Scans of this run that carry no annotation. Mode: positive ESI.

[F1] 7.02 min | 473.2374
83.0109 37
88.0847 33
148.9519 31
189.8695 35
203.0526 41
225.1097 54
225.1386 35
233.8579 38
295.1879 214
304.3666 66
333.1724 35
335.8456 32
406.3542 31
406.3952 45
406.4097 33
406.4281 39
406.4670 48
473.2354 999

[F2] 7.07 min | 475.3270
69.0230 37
70.0658 53
72.0814 37
76.0091 43
86.0969 74
86.9872 38
102.9767 44
112.9000 35
123.9196 34
160.0839 37
201.1234 76
235.1126 35
247.1293 54
249.1573 111
279.2799 37
292.2741 38
329.9011 43
475.3252 999

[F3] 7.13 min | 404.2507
87.0446 228
131.0703 56
173.1284 72
175.0390 48
177.0546 49
207.0651 999
225.0755 279

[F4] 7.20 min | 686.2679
85.0289 74
137.0596 999
147.0441 100
161.0596 654
163.0754 182
195.1193 83
204.0025 72
241.0910 71
277.0860 167
287.0757 73
297.1118 430
309.1121 223
311.1276 111
330.0017 76
405.3740 93
405.4120 143
561.1586 71
633.5999 85

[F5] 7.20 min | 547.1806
70.0658 24
78.9309 13
98.9942 18
116.9684 15
140.8322 13
185.0421 19
250.0127 14
279.1338 36
280.1375 43
321.1250 13
326.3784 14
350.0972 111
385.1254 249
405.3202 14
405.3352 22
405.3491 19
514.5721 15
547.1785 999

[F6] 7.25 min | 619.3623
161.1946 42
215.0438 999
216.0700 41
236.9910 45
258.8531 42
337.2041 52
374.3132 44
396.3342 47
400.8830 45
405.3248 47
405.4405 68
583.3374 173
584.3210 162
587.3441 45
601.3469 214
602.3319 103
619.3585 941

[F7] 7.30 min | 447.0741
70.0658 54
72.0814 41
93.9262 43
120.0366 46
133.0356 43
169.0260 301
185.0919 97
202.0597 64
253.8093 41
304.3654 75
367.1151 999
368.3659 42
381.1488 48

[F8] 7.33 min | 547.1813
83.0298 14
122.9149 14
124.9611 14
152.8267 13
185.0419 24
187.0363 18
188.0444 22
211.2469 14
350.0969 120
351.1048 24
360.2394 15
385.1255 216
406.6771 17
406.7000 15
428.1500 14
436.8609 16
473.7562 13
547.1782 999

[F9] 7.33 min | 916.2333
85.0289 43
136.0392 52
199.0712 62
222.0758 63
257.0765 42
305.0113 94
333.0062 999
335.0217 125
359.0217 169
376.0483 86
442.0590 109
462.0486 544
479.0753 653
533.0858 553
545.0860 112
608.1179 301

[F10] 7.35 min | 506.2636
70.0658 295
200.1392 239
279.1339 999
347.4272 44
407.7603 40
407.7882 48
407.8200 44
407.8380 62
407.8828 41

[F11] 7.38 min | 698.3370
57.9329 62
58.9769 51
59.9337 58
70.0657 105
79.0255 65
83.0190 52
153.8417 62
198.2312 59
199.1073 89
227.1024 999
244.0928 590
266.7216 65
304.3651 87
342.1656 519
571.7773 82
635.7199 59
674.4514 62
679.5388 163

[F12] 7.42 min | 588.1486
85.0289 44
217.0130 149
307.0714 40
310.0582 48
311.0661 635
337.0450 57
339.0614 48
353.0766 999
363.0609 355
391.0562 67
409.0665 140
426.0927 108

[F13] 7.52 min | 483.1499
90.8733 12
135.1605 12
146.9951 12
147.9494 12
175.0365 19
185.0419 20
209.7986 15
215.9510 29
215.9570 223
263.2133 12
283.7299 12
316.6992 12
331.0998 262
337.0889 72
382.2448 15
451.1213 43
451.5256 14
483.1470 999

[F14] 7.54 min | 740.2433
215.1392 61
215.7586 71
215.7648 499
299.0549 285
315.0498 999
405.8084 42
409.1346 77

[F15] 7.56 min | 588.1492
230.0773 114
311.0661 692
337.0456 53
339.0609 69
353.0766 999
363.0608 336
391.0564 53
407.4170 71
407.4332 45
409.0653 109
426.0929 107

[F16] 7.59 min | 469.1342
68.9937 10
73.8909 11
80.9484 12
124.8469 11
148.0130 10
216.2325 31
216.2388 152
317.0841 144
337.0889 19
341.0759 37
359.0865 43
371.0867 50
389.0974 23
406.9785 17
406.9961 24
415.4681 11
416.4896 13
469.1314 999

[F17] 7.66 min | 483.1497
70.0658 83
71.0764 59
82.9773 65
86.0970 84
157.8628 65
211.0151 64
218.2311 69
331.0997 130
367.4355 61
397.1944 60
405.4050 59
405.4299 64
405.4476 59
405.4831 80
420.3839 66
449.2459 66
454.1832 63
483.1469 999

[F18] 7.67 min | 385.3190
209.1648 42
215.7607 187
227.1752 48
245.1381 67
322.2487 500
340.2592 999
368.0400 73

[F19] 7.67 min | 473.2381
86.0969 46
90.9369 30
184.0497 31
200.1394 51
202.0724 33
217.0121 203
217.0188 166
225.1100 40
282.9413 31
295.1880 76
325.0209 31
399.1778 31
405.3766 32
405.4214 50
405.4396 32
405.4586 41
405.4731 32
473.2354 999

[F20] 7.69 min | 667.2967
59.0656 51
74.0607 59
80.0303 49
122.0421 56
187.1074 99
203.1025 126
215.0252 999
215.0318 164
224.8315 45
226.1107 55
231.0975 181
245.0769 54
276.7311 48
346.1244 325
407.3233 81
407.3391 100
417.1982 57
539.1532 47

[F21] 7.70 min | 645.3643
70.0658 101
141.1021 51
169.0970 141
199.1439 54
279.1339 999
447.2231 131

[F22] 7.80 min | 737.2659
82.8798 34
90.9567 36
170.8403 32
190.8766 29
216.0688 591
220.1352 35
393.9985 34
405.6519 46
416.0961 33
423.3609 33
549.9557 36
575.2098 173
626.2440 36
648.6523 36
681.9183 42
711.5028 36
737.2623 999

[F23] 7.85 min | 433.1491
89.0602 999
90.0635 218
133.0860 973
134.0893 431
177.1120 251
178.1154 206
216.2755 134
222.1416 44
237.0281 42
301.0959 146
319.1064 124
416.2572 169
433.1466 100

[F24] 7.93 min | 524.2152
69.9532 296
71.0521 257
86.8959 267
99.1082 281
121.9036 300
137.0597 999
147.0439 269
152.0523 278
161.0597 641
169.1334 294
175.8761 309
211.7560 264
216.2469 318
223.0137 275
266.1216 266
297.1122 578
413.3099 274
441.1479 268

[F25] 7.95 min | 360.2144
86.0969 116
132.1018 68
183.1127 59
201.1232 999
217.0818 41
229.1182 135

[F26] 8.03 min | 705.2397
70.0657 21
90.9081 19
90.9382 16
92.0192 16
94.9563 18
95.9620 16
263.0418 16
282.7316 16
297.7955 16
303.3045 17
304.3665 29
346.1242 47
376.4372 18
441.1653 22
525.1724 43
543.1834 204
643.0774 19
705.2358 999

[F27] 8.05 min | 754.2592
60.0746 45
75.9713 46
82.9988 44
83.0104 47
86.9187 47
86.9569 48
90.9848 43
299.0549 641
301.9294 44
313.6667 44
315.0496 999
338.9686 55
405.7285 58
542.7402 52
549.7880 47
563.6017 44

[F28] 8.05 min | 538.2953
75.8877 68
75.9120 60
82.9061 68
82.9254 74
84.0813 148
90.9495 62
103.0890 68
141.0245 62
212.7896 67
216.2339 999
304.3659 87
325.8228 68
404.2951 81
405.7010 68
405.7346 72
405.7481 83
520.2823 466
538.2927 109

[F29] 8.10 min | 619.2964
50.9900 47
54.0594 42
75.9327 45
134.1478 48
162.0256 51
317.0842 347
376.1126 44
420.9583 50
439.2303 67
441.2458 248
491.2578 44
619.2935 999

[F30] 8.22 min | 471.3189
100.0760 91
183.1491 54
209.1648 41
210.1488 270
227.1750 44
228.1593 65
244.2020 71
267.0009 999
285.0113 202
308.0274 98
337.2118 249
344.2542 40
354.2381 98
355.2222 52
405.4994 42
453.3065 69
471.3177 221

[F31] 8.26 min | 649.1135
75.9184 55
82.9112 56
215.2178 256
215.2243 999
219.0178 85
237.0280 117
260.0005 63
305.0551 71
347.0947 180
363.0592 88
405.3632 61
405.4279 56
405.4429 72
415.1039 54
452.7903 53
579.0168 58
580.7422 59
649.1132 519

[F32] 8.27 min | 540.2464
55.0170 70
70.0657 129
74.0393 76
75.9181 74
75.9669 71
83.0703 88
130.9166 82
146.0226 72
189.0911 97
201.2426 74
219.1015 999
261.1783 76
279.1339 190
321.3168 72
343.8029 79
360.7847 76
405.1455 78
454.4484 72

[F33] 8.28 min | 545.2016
80.0683 50
86.0968 47
137.0454 53
158.1617 43
197.8699 47
215.1921 719
215.1992 296
217.8699 53
217.8742 77
251.7366 45
252.0588 45
304.3648 85
344.1017 48
404.3750 50
404.4140 48
404.4297 51
404.4579 51
545.1992 999

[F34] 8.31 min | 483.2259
70.0658 415
166.0858 43
193.0971 145
263.1389 999
357.0579 50
405.1293 44
405.2442 47
444.2489 47

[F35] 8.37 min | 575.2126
70.0658 33
82.0964 33
83.0082 32
86.0969 32
96.8857 29
109.8973 29
129.9223 35
140.9935 30
219.7601 33
273.8669 31
358.1256 31
361.3041 30
390.0820 33
405.2334 30
405.2686 37
405.2845 46
413.1573 40
575.2097 999

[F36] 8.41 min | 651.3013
86.0970 110
86.9252 56
104.9792 56
144.1672 53
150.0047 55
171.9576 54
187.0711 67
215.8268 999
280.0416 58
300.1552 119
304.3765 113
309.3067 59
377.1610 66
402.9966 68
490.3029 58
533.2935 63
554.7840 55
556.9442 54

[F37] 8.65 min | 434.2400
137.0596 66
179.1065 163
188.0703 50
189.0737 53
197.1171 999
201.1231 60
202.1264 56
206.1003 54
215.8672 294
217.8874 40

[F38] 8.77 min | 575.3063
75.8766 20
125.8675 20
126.1641 19
178.0458 19
191.8312 19
198.0868 26
290.1166 43
301.8817 21
304.3755 34
306.7787 20
389.1852 27
400.0388 22
405.3702 18
405.4460 20
405.4738 22
498.7461 20
521.3073 23
575.3038 999

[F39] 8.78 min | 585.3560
70.0658 30
216.2619 203
216.2686 105
347.0946 58
405.6807 38
567.3444 31
568.3267 642
585.3530 999

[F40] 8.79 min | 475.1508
78.9026 46
86.0967 48
285.1005 73
304.3766 55
327.1109 50
398.4912 40
405.6581 63
405.6714 60
429.1428 999

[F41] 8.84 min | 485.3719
75.9067 67
90.8793 60
114.0915 90
184.0731 60
209.1648 73
210.1489 200
219.0179 64
228.1594 104
337.2118 192
357.6721 62
375.1180 70
405.4425 72
405.4567 67
405.4710 105
433.3422 60
439.8432 99
467.3592 64
485.3697 999

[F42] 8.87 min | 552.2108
50.0216 42
66.9099 41
70.0657 42
75.9241 44
75.9522 50
82.9296 58
86.0969 70
121.9528 40
137.0595 204
143.1178 49
188.8376 45
192.8986 41
215.1023 999
291.0729 48
325.1068 306
343.1170 114
405.4912 52

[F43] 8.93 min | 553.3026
75.9096 66
75.9448 77
75.9903 57
85.0290 239
98.0933 71
141.9958 57
215.0664 320
215.0728 999
243.0021 55
310.6989 61
323.2005 150
335.2012 276
341.2106 145
353.2112 235
371.2214 112
405.2895 75
407.0145 58
495.3692 55

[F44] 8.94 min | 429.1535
83.8883 56
86.0970 75
133.0497 68
149.0860 58
217.8930 468
219.1015 62
233.1173 135
246.2533 54
251.1276 125
273.9570 74
285.1012 55
359.0281 131
406.2035 64
406.2228 75
406.2409 74
406.2567 74
406.2696 74
429.1523 999

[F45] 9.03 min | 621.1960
75.9161 138
79.0186 135
82.9330 144
105.8664 136
111.0477 137
138.9639 133
167.8521 144
184.0730 182
204.8247 157
218.0399 454
218.0464 999
232.8163 137
241.0808 142
428.9704 141
463.2726 155
477.1413 158
504.6506 165
531.6360 168

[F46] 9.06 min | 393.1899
67.9098 6
70.0657 10
86.0969 7
128.8998 7
137.0598 8
149.1323 10
180.8805 6
194.9465 6
195.1376 8
199.1806 8
213.1484 9
239.9285 7
251.1069 8
277.0357 7
302.2798 7
311.1274 10
347.0428 11
393.1881 999

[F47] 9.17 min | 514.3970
217.0253 58
217.0318 127
435.3330 198
453.3433 999

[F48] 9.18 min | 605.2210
215.2284 332
491.2902 735
537.2953 55
605.2204 999

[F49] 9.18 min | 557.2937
72.9014 19
106.9082 19
156.8556 18
205.2285 18
215.1335 47
215.1385 119
215.1470 238
215.1534 47
215.1600 31
225.1098 22
237.2549 19
355.1721 26
377.2292 48
379.2453 91
404.3571 20
404.4032 25
450.6726 20
557.2930 999

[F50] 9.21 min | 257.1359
192.9454 37
210.9559 29
215.9612 54
228.1384 12
233.9720 14
234.9519 17
236.1245 29
237.1436 261
239.1212 13
239.1459 13
248.1253 34
248.1367 22
257.1358 999

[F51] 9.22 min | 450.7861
104.1073 149
207.1491 121
208.1327 102
210.1487 239
215.7521 153
287.0549 120
288.0582 146
289.0600 265
304.3775 205
324.2648 454
333.3080 101
337.2117 266
354.2381 391
371.1804 100
406.1594 120
406.1868 135
406.2150 103
433.3171 999

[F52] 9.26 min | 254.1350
236.1245 299
245.1297 285
254.1349 999

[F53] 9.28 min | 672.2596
57.0358 48
68.8863 45
70.0659 62
75.8786 53
82.0462 49
91.0310 47
91.0700 48
129.0638 47
142.0686 75
146.0269 56
170.0633 118
188.0739 999
238.8875 49
262.7391 50
358.9972 45
371.4393 48
402.4156 50
487.8753 48

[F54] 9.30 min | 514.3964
217.2524 206
217.2589 56
435.3327 197
453.3432 999

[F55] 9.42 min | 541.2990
54.9789 28
75.9117 29
75.9277 28
76.0681 29
83.0013 32
171.1430 31
215.2151 586
293.1721 64
304.3773 42
361.2350 51
363.2503 102
405.7742 34
405.7889 47
405.8034 45
444.1740 30
453.3422 30
454.3464 33
541.2982 999

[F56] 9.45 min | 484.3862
215.1499 356
215.1566 125
304.3771 44
336.2279 44
435.3325 306
453.3430 999

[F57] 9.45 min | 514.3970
82.9106 106
132.1732 96
137.1312 105
149.1326 100
193.8041 96
272.0619 96
273.8650 117
308.1003 108
338.1797 105
367.3922 96
405.8470 114
405.8626 236
405.8808 194
420.0220 108
435.3319 173
453.3430 999
464.4498 100
471.8213 99

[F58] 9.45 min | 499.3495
210.1489 65
255.1702 70
436.3363 269
453.3433 113
454.3466 999

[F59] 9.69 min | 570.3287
54.0838 47
76.9480 53
86.0969 110
87.0844 42
194.8531 42
201.1231 59
215.0920 999
219.1014 56
229.1186 129
229.1546 81
232.1547 43
274.2118 49
304.3647 75
325.2149 59
337.2158 51
342.2021 168
405.6507 56
560.3708 46

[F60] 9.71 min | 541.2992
70.0658 17
161.1714 19
163.8554 17
186.0656 18
200.9014 17
223.0243 18
298.1972 16
304.3767 28
347.8665 17
358.8991 17
361.2343 30
363.2505 31
477.3301 17
541.2982 999

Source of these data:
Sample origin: Euploea core
Mass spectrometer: Q Exactive
Study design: Untargeted metabolomics of a gut segment (midgut, MG1) from the butterfly Euploea core.
Data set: Euploeacore ECMG1gutsegment untargeted mzxml
Repository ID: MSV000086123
